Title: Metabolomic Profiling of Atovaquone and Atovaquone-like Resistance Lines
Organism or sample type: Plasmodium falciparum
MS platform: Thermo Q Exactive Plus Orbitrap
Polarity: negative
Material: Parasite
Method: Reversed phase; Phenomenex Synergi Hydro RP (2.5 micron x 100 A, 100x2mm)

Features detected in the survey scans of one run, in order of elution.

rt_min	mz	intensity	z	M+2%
0.15	197.808	5.0e4	-	-
0.16	168.836	1.1e5	-	-
0.19	172.830	8.3e4	-	-
0.20	170.833	1.7e5	-	-
0.20	417.845	7.6e4	1	-
0.21	232.764	1.9e5	-	-
0.21	234.761	1.1e5	-	-
0.23	210.938	4.8e4	-	-
0.24	235.953	5.4e4	-	-
0.25	230.766	1.3e5	-	-
0.25	132.954	1.1e5	-	-
0.28	399.835	7.8e4	1	-
0.28	276.932	5.3e4	-	-
0.29	209.934	3.1e5	-	-
0.29	288.909	3.0e5	-	-
0.29	233.924	2.5e5	1	-
0.29	312.899	2.5e5	1	5
0.29	336.899	2.4e5	1	18
0.29	370.923	1.9e5	1	13
0.29	252.924	1.5e5	-	-
0.29	364.889	1.3e5	1	49
0.29	211.931	1.2e5	-	-
0.29	132.954	1.1e5	-	-
0.29	174.955	8.4e4	-	-
0.29	293.891	7.9e4	-	-
0.29	434.861	7.7e4	-	-
0.29	139.026	7.5e4	-	-
0.29	448.846	6.7e4	1	-
0.29	335.902	5.7e4	-	-
0.29	293.945	5.1e4	-	-
0.29	294.888	4.9e4	-	-
0.30	184.047	2.2e5	1	-
0.30	234.921	1.5e5	-	-
0.30	173.957	1.5e5	1	-
0.30	287.912	9.3e4	1	43
0.30	178.072	7.1e4	-	-
0.30	212.929	6.7e4	-	-
0.30	177.040	4.8e4	-	-
0.31	154.947	7.3e4	-	-
0.33	231.028	1.7e5	-	-
0.33	145.062	1.0e5	-	-
0.34	187.861	5.8e4	-	-
0.35	215.033	1.3e5	-	-
0.36	179.056	4.9e4	-	-
0.49	184.038	1.2e5	-	-
0.49	115.015	5.3e4	-	-
0.58	254.959	6.0e4	-	-
0.59	230.980	2.0e5	-	-
0.59	210.910	1.6e5	-	-
0.59	218.960	1.4e5	-	-
0.59	186.866	7.7e4	-	-
0.59	233.976	6.9e4	-	-
0.59	231.978	6.8e4	-	-
0.59	245.984	6.5e4	-	-
0.59	270.931	5.3e4	-	-
0.59	194.956	4.7e4	-	-
0.59	222.842	4.7e4	-	-
0.66	239.970	9.9e4	-	-
0.66	390.965	5.0e4	-	-
0.71	184.886	1.8e5	-	-
0.71	192.958	1.4e5	-	-
0.75	186.883	1.2e5	-	-
0.75	178.920	7.0e4	-	-
0.75	247.013	4.9e4	-	-
0.76	202.965	1.7e5	-	-
0.80	299.006	1.5e5	-	-
0.81	176.981	8.5e4	-	-
0.81	202.026	7.4e4	1	-
0.82	192.923	1.2e5	-	-
0.84	283.029	1.9e5	1	13
0.84	140.999	8.5e4	-	-
0.86	141.034	8.2e4	-	-
0.86	365.032	7.7e4	-	-
0.86	447.035	6.2e4	-	-
0.86	200.973	5.6e4	-	-
0.86	372.937	5.0e4	-	-
0.88	143.021	2.6e5	-	-
0.88	260.976	2.1e5	-	-
0.88	478.985	1.8e5	1	9
0.88	198.976	1.6e5	-	-
0.88	364.961	8.0e4	-	-
0.88	560.988	6.6e4	1	-
0.88	251.051	6.2e4	-	-
0.88	157.994	5.1e4	-	-
0.89	280.979	2.7e5	-	-
0.89	253.031	1.5e5	1	-
0.89	291.007	1.4e5	-	-
0.89	335.034	1.1e5	-	-
0.89	444.985	8.5e4	-	-
0.89	649.010	7.0e4	1	-
0.89	526.988	6.3e4	-	-
0.89	545.015	5.2e4	-	-
0.90	551.032	2.5e5	1	-
0.90	633.036	1.3e5	1	-
0.90	715.039	7.0e4	1	-
0.90	378.956	6.5e4	-	-
0.90	364.979	6.1e4	-	-
0.90	417.037	5.6e4	-	-
0.90	494.959	4.7e4	-	-
0.91	396.982	3.0e5	-	-
